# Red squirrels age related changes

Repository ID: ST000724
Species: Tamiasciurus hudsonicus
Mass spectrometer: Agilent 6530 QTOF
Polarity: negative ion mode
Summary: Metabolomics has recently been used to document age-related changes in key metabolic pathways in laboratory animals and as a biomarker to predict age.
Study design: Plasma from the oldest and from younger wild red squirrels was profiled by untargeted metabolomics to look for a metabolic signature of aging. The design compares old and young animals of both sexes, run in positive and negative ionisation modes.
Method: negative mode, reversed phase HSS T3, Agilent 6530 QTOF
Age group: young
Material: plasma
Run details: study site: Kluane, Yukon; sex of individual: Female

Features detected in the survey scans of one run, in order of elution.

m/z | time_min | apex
672.426 | 22.76 | 1.2e3
487.309 | 22.76 | 1.2e3
806.394 | 22.76 | 1.2e3
506.325 | 22.77 | 5.0e3
694.428 | 22.77 | 4.2e3
708.434 | 22.77 | 3.4e3
701.400 | 22.77 | 3.2e3
653.367 | 22.77 | 2.5e3
407.106 | 22.77 | 2.0e3
707.407 | 22.77 | 1.6e3
585.356 | 22.77 | 1.4e3
145.924 | 22.77 | 1.2e3
935.636 | 22.77 | 1.1e3
748.439 | 22.77 | 1.0e3
394.182 | 22.78 | 2.0e3
473.165 | 22.78 | 1.5e3
860.548 | 22.78 | 9.7e2
408.161 | 22.79 | 4.9e3
651.375 | 22.79 | 3.6e3
483.195 | 22.79 | 3.0e3
467.169 | 22.79 | 2.1e3
477.180 | 22.79 | 1.8e3
816.611 | 22.80 | 3.8e3
453.358 | 22.80 | 2.2e3
380.267 | 22.80 | 1.4e3
630.394 | 22.80 | 1.2e3
418.145 | 22.80 | 1.1e3
551.183 | 22.80 | 1.1e3
876.556 | 22.80 | 9.7e2
613.515 | 22.80 | 5.6e3
433.332 | 22.80 | 5.4e3
335.221 | 22.80 | 4.6e3
674.423 | 22.80 | 4.2e3
419.135 | 22.80 | 3.4e3
429.162 | 22.80 | 3.3e3
443.315 | 22.80 | 3.1e3
708.424 | 22.80 | 2.4e3
367.158 | 22.80 | 1.8e3
341.270 | 22.80 | 1.5e3
639.393 | 22.80 | 1.3e3
399.325 | 22.80 | 1.1e3
440.187 | 22.81 | 3.9e3
599.507 | 22.81 | 2.3e3
953.546 | 22.81 | 1.9e3
540.332 | 22.81 | 1.4e3
380.276 | 22.81 | 1.4e3
396.159 | 22.81 | 1.4e3
316.948 | 22.81 | 9.7e2
450.182 | 22.81 | 9.6e2
355.321 | 22.82 | 1.7e3
451.340 | 22.82 | 1.6e3
421.328 | 22.82 | 1.0e3
552.367 | 22.83 | 5.5e3
369.295 | 22.83 | 4.8e3
532.301 | 22.83 | 2.2e3
419.317 | 22.83 | 1.3e3
362.941 | 22.83 | 1.2e3
564.328 | 22.83 | 1.1e3
242.943 | 22.83 | 1.0e3
446.213 | 22.83 | 1.0e3
467.317 | 22.84 | 3.6e3
192.928 | 22.84 | 2.7e3
508.272 | 22.84 | 2.7e3
146.924 | 22.84 | 2.4e3
173.925 | 22.84 | 2.0e3
134.865 | 22.84 | 1.5e3
522.354 | 22.84 | 1.3e3
559.344 | 22.84 | 1.2e3
194.924 | 22.84 | 1.2e3
119.908 | 22.84 | 1.1e3
929.546 | 22.84 | 1.1e3
494.326 | 22.85 | 5.7e3
640.337 | 22.85 | 3.4e3
299.258 | 22.85 | 3.4e3
173.959 | 22.85 | 2.0e3
231.932 | 22.85 | 1.7e3
654.312 | 22.85 | 1.5e3
163.897 | 22.85 | 1.5e3
786.348 | 22.85 | 1.4e3
486.212 | 22.85 | 1.4e3
138.894 | 22.85 | 1.4e3
712.342 | 22.85 | 1.1e3
353.304 | 22.85 | 1.0e3
669.327 | 22.85 | 9.9e2
384.935 | 22.85 | 9.7e2
718.427 | 22.85 | 1.8e3
792.611 | 22.86 | 2.9e3
283.265 | 22.86 | 1.5e3
613.399 | 22.87 | 5.3e3
615.397 | 22.87 | 2.8e3
544.354 | 22.87 | 1.7e3
573.171 | 22.87 | 1.2e3
291.209 | 22.88 | 5.4e3
823.632 | 22.88 | 5.4e3
418.159 | 22.88 | 4.2e3
385.187 | 22.88 | 4.1e3
531.346 | 22.88 | 4.0e3
873.646 | 22.88 | 4.0e3
651.533 | 22.88 | 3.9e3
848.654 | 22.88 | 3.9e3
670.429 | 22.88 | 3.8e3
811.678 | 22.88 | 3.8e3
132.939 | 22.88 | 2.8e3
879.665 | 22.88 | 2.6e3
409.167 | 22.88 | 2.3e3
637.524 | 22.88 | 2.1e3
372.145 | 22.88 | 1.9e3
805.657 | 22.88 | 1.9e3
353.170 | 22.88 | 1.8e3
764.607 | 22.88 | 1.8e3
681.392 | 22.88 | 1.6e3
390.129 | 22.88 | 1.5e3
256.381 | 22.88 | 1.4e3
451.166 | 22.88 | 1.4e3
371.195 | 22.88 | 1.4e3
706.410 | 22.88 | 1.3e3
423.150 | 22.88 | 1.3e3
624.431 | 22.88 | 1.3e3
661.406 | 22.88 | 1.2e3
724.425 | 22.88 | 1.2e3
744.548 | 22.88 | 1.1e3
637.418 | 22.88 | 1.0e3
682.412 | 22.88 | 1.0e3
198.931 | 22.88 | 9.7e2
655.385 | 22.88 | 9.6e2
341.227 | 22.89 | 5.6e3
669.427 | 22.89 | 4.9e3
652.406 | 22.89 | 4.6e3
688.437 | 22.89 | 4.6e3
511.472 | 22.89 | 4.5e3
684.444 | 22.89 | 4.3e3
374.233 | 22.89 | 4.2e3
442.168 | 22.89 | 3.9e3
479.374 | 22.89 | 3.7e3
610.392 | 22.89 | 3.7e3
515.351 | 22.89 | 3.7e3
432.141 | 22.89 | 3.6e3
663.416 | 22.89 | 3.5e3
363.209 | 22.89 | 3.5e3
424.149 | 22.89 | 3.4e3
400.160 | 22.89 | 3.3e3
653.399 | 22.89 | 2.9e3
591.413 | 22.89 | 2.7e3
611.396 | 22.89 | 2.6e3
592.411 | 22.89 | 2.4e3
722.439 | 22.89 | 2.2e3
483.300 | 22.89 | 2.0e3
343.223 | 22.89 | 1.9e3
534.324 | 22.89 | 1.8e3
947.653 | 22.89 | 1.8e3
898.663 | 22.89 | 1.7e3
381.107 | 22.89 | 1.7e3
441.227 | 22.89 | 1.7e3
449.167 | 22.89 | 1.7e3
660.405 | 22.89 | 1.6e3
642.409 | 22.89 | 1.6e3
654.390 | 22.89 | 1.6e3
517.352 | 22.89 | 1.5e3
923.658 | 22.89 | 1.5e3
464.183 | 22.89 | 1.5e3
727.394 | 22.89 | 1.5e3
891.618 | 22.89 | 1.4e3
431.187 | 22.89 | 1.4e3
941.635 | 22.89 | 1.4e3
720.429 | 22.89 | 1.4e3
728.402 | 22.89 | 1.3e3
942.661 | 22.89 | 1.3e3
731.401 | 22.89 | 1.2e3
643.411 | 22.89 | 1.1e3
702.422 | 22.89 | 1.1e3
701.590 | 22.89 | 9.9e2
405.168 | 22.90 | 4.9e3
459.195 | 22.90 | 3.5e3
387.205 | 22.90 | 2.7e3
668.410 | 22.90 | 2.7e3
712.431 | 22.90 | 2.1e3
608.468 | 22.90 | 2.0e3
737.421 | 22.90 | 1.7e3
431.193 | 22.90 | 1.6e3
734.455 | 22.90 | 1.6e3
118.925 | 22.90 | 1.5e3
581.368 | 22.90 | 1.4e3
665.419 | 22.90 | 1.1e3
817.620 | 22.90 | 1.1e3
603.371 | 22.90 | 2.6e3
383.105 | 22.90 | 2.2e3
385.103 | 22.90 | 2.2e3
443.162 | 22.90 | 1.8e3
696.443 | 22.90 | 1.3e3
384.162 | 22.91 | 4.9e3
607.391 | 22.91 | 4.8e3
453.179 | 22.91 | 2.9e3
614.402 | 22.91 | 2.4e3
478.201 | 22.91 | 1.7e3
606.374 | 22.91 | 1.1e3
393.136 | 22.92 | 5.9e3
395.133 | 22.92 | 4.6e3
880.595 | 22.92 | 2.4e3
407.316 | 22.92 | 2.4e3
471.154 | 22.92 | 1.9e3
864.562 | 22.92 | 1.6e3
521.164 | 22.92 | 1.4e3
527.184 | 22.92 | 1.2e3
471.349 | 22.92 | 1.2e3
473.155 | 22.92 | 9.7e2
192.928 | 22.93 | 2.0e3
540.330 | 22.93 | 1.1e3
605.376 | 22.94 | 2.2e3
445.198 | 22.95 | 2.0e3
620.410 | 22.95 | 1.6e3
559.470 | 22.95 | 1.5e3
547.182 | 22.95 | 1.2e3
128.949 | 22.95 | 2.9e3
475.187 | 22.95 | 2.2e3
396.200 | 22.95 | 2.0e3
789.448 | 22.95 | 1.5e3
436.185 | 22.95 | 1.4e3
380.176 | 22.95 | 1.3e3
412.204 | 22.95 | 1.3e3
714.439 | 22.95 | 1.3e3
695.434 | 22.95 | 1.1e3
444.174 | 22.96 | 6.0e3
337.152 | 22.96 | 5.8e3
407.194 | 22.96 | 5.6e3
721.462 | 22.96 | 5.3e3
926.702 | 22.96 | 5.2e3
711.452 | 22.96 | 4.4e3
957.710 | 22.96 | 4.3e3
643.446 | 22.96 | 3.9e3
426.174 | 22.96 | 3.9e3
951.692 | 22.96 | 3.9e3
663.427 | 22.96 | 3.8e3
644.440 | 22.96 | 3.3e3
748.449 | 22.96 | 3.2e3
715.444 | 22.96 | 3.0e3
435.182 | 22.96 | 3.0e3
379.177 | 22.96 | 3.0e3
883.705 | 22.96 | 3.0e3
599.357 | 22.96 | 2.9e3
438.141 | 22.96 | 2.8e3
645.441 | 22.96 | 2.7e3
680.428 | 22.96 | 2.5e3
444.087 | 22.96 | 2.4e3
752.407 | 22.96 | 2.2e3
969.665 | 22.96 | 2.1e3
613.522 | 22.96 | 2.1e3
502.174 | 22.96 | 2.1e3
427.177 | 22.96 | 2.0e3
115.921 | 22.96 | 1.9e3
305.179 | 22.96 | 1.6e3
504.174 | 22.96 | 1.6e3
215.032 | 22.96 | 1.6e3
688.455 | 22.96 | 1.6e3
684.422 | 22.96 | 1.6e3
460.154 | 22.96 | 1.6e3
676.463 | 22.96 | 1.5e3
325.186 | 22.96 | 1.4e3
843.636 | 22.96 | 1.4e3
723.444 | 22.96 | 1.3e3
448.168 | 22.96 | 1.3e3
941.681 | 22.96 | 1.3e3
685.417 | 22.96 | 1.2e3
998.681 | 22.96 | 1.2e3
503.173 | 22.96 | 1.2e3
694.434 | 22.96 | 1.1e3
727.609 | 22.96 | 1.1e3
762.438 | 22.96 | 1.1e3
947.681 | 22.96 | 1.0e3
779.424 | 22.96 | 1.0e3
802.405 | 22.96 | 9.8e2
662.423 | 22.97 | 5.5e3
710.463 | 22.97 | 4.7e3
704.431 | 22.97 | 4.6e3
468.183 | 22.97 | 4.3e3
458.157 | 22.97 | 3.5e3
409.121 | 22.97 | 3.5e3
657.398 | 22.97 | 2.7e3
659.550 | 22.97 | 2.6e3
407.124 | 22.97 | 2.4e3
994.714 | 22.97 | 2.0e3
656.406 | 22.97 | 1.9e3
758.454 | 22.97 | 1.9e3
461.315 | 22.97 | 1.8e3
153.869 | 22.97 | 1.7e3
321.216 | 22.97 | 1.6e3
319.158 | 22.97 | 1.5e3
783.435 | 22.97 | 1.2e3
940.682 | 22.97 | 1.2e3
155.866 | 22.97 | 1.0e3
824.418 | 22.97 | 1.0e3
755.518 | 22.98 | 1.4e3
968.627 | 22.98 | 1.3e3
661.545 | 22.98 | 1.2e3
485.211 | 22.99 | 3.2e3
411.119 | 22.99 | 2.2e3
452.208 | 22.99 | 1.2e3
410.177 | 23.00 | 5.4e3
664.392 | 23.00 | 5.4e3
508.339 | 23.00 | 3.7e3
479.195 | 23.00 | 2.2e3
682.343 | 23.00 | 1.2e3
591.460 | 23.00 | 1.0e3
421.149 | 23.00 | 4.1e3
678.455 | 23.00 | 3.2e3
469.183 | 23.00 | 1.9e3
599.188 | 23.00 | 1.9e3
732.377 | 23.00 | 1.7e3
585.187 | 23.00 | 1.6e3
446.187 | 23.00 | 1.5e3
440.218 | 23.00 | 1.3e3
553.200 | 23.00 | 1.2e3
531.346 | 23.01 | 2.2e3
471.345 | 23.01 | 2.1e3
495.368 | 23.01 | 1.7e3
486.212 | 23.01 | 1.4e3
522.191 | 23.01 | 1.2e3
377.272 | 23.02 | 2.3e3
473.362 | 23.02 | 1.4e3
471.160 | 23.03 | 1.6e3
512.200 | 23.03 | 1.1e3
477.305 | 23.03 | 1.1e3
622.410 | 23.04 | 2.1e3
403.163 | 23.04 | 1.3e3
369.236 | 23.04 | 1.2e3
474.204 | 23.04 | 1.1e3
379.266 | 23.05 | 2.8e3
398.180 | 23.05 | 2.2e3
163.900 | 23.05 | 1.9e3
407.314 | 23.05 | 1.7e3
601.517 | 23.05 | 1.2e3
419.314 | 23.05 | 1.1e3
337.235 | 23.05 | 4.6e3
615.538 | 23.05 | 4.2e3
409.148 | 23.05 | 2.7e3
145.926 | 23.05 | 2.0e3
315.253 | 23.05 | 1.7e3
369.174 | 23.05 | 1.6e3
667.452 | 23.05 | 1.4e3
388.149 | 23.05 | 1.4e3
573.192 | 23.05 | 1.3e3
486.206 | 23.05 | 1.3e3
641.430 | 23.05 | 1.2e3
830.529 | 23.05 | 1.2e3
558.338 | 23.05 | 1.1e3
834.547 | 23.06 | 2.6e3
704.466 | 23.06 | 2.1e3
455.196 | 23.07 | 5.6e3
653.554 | 23.07 | 3.9e3
447.165 | 23.07 | 3.0e3
436.190 | 23.07 | 2.0e3
343.240 | 23.07 | 1.9e3
365.224 | 23.07 | 1.8e3
494.196 | 23.07 | 1.7e3
437.199 | 23.07 | 1.4e3
433.214 | 23.07 | 1.4e3
470.192 | 23.07 | 1.4e3
717.463 | 23.07 | 1.1e3
472.179 | 23.07 | 1.1e3
742.490 | 23.08 | 1.4e3
822.499 | 23.08 | 1.4e3
426.166 | 23.08 | 1.2e3
458.195 | 23.08 | 1.0e3
882.546 | 23.08 | 9.9e2
904.591 | 23.09 | 1.7e3
148.930 | 23.09 | 1.5e3
512.207 | 23.09 | 1.1e3
669.455 | 23.09 | 1.1e3
499.369 | 23.10 | 2.4e3
463.376 | 23.10 | 1.5e3
516.157 | 23.10 | 1.4e3
822.509 | 23.10 | 1.3e3
860.563 | 23.10 | 1.1e3
900.547 | 23.10 | 1.6e3
379.273 | 23.10 | 1.0e3
362.946 | 23.11 | 2.3e3
492.358 | 23.11 | 1.9e3
929.540 | 23.11 | 1.6e3
423.218 | 23.11 | 1.0e3
864.565 | 23.12 | 1.6e3
597.358 | 23.12 | 1.5e3
468.218 | 23.13 | 4.1e3
443.196 | 23.13 | 2.6e3
363.250 | 23.13 | 2.3e3
433.166 | 23.13 | 1.7e3
445.194 | 23.13 | 1.6e3
424.194 | 23.13 | 1.6e3
435.164 | 23.13 | 1.3e3
454.216 | 23.13 | 1.0e3
610.408 | 23.14 | 5.6e3
953.537 | 23.14 | 2.3e3
600.376 | 23.14 | 1.4e3
499.380 | 23.14 | 1.3e3
121.905 | 23.14 | 1.0e3
348.952 | 23.14 | 1.0e3
858.547 | 23.15 | 4.0e3
849.545 | 23.15 | 1.0e3
930.544 | 23.15 | 1.0e3
146.924 | 23.15 | 3.5e3
129.936 | 23.15 | 3.1e3
134.865 | 23.15 | 2.3e3
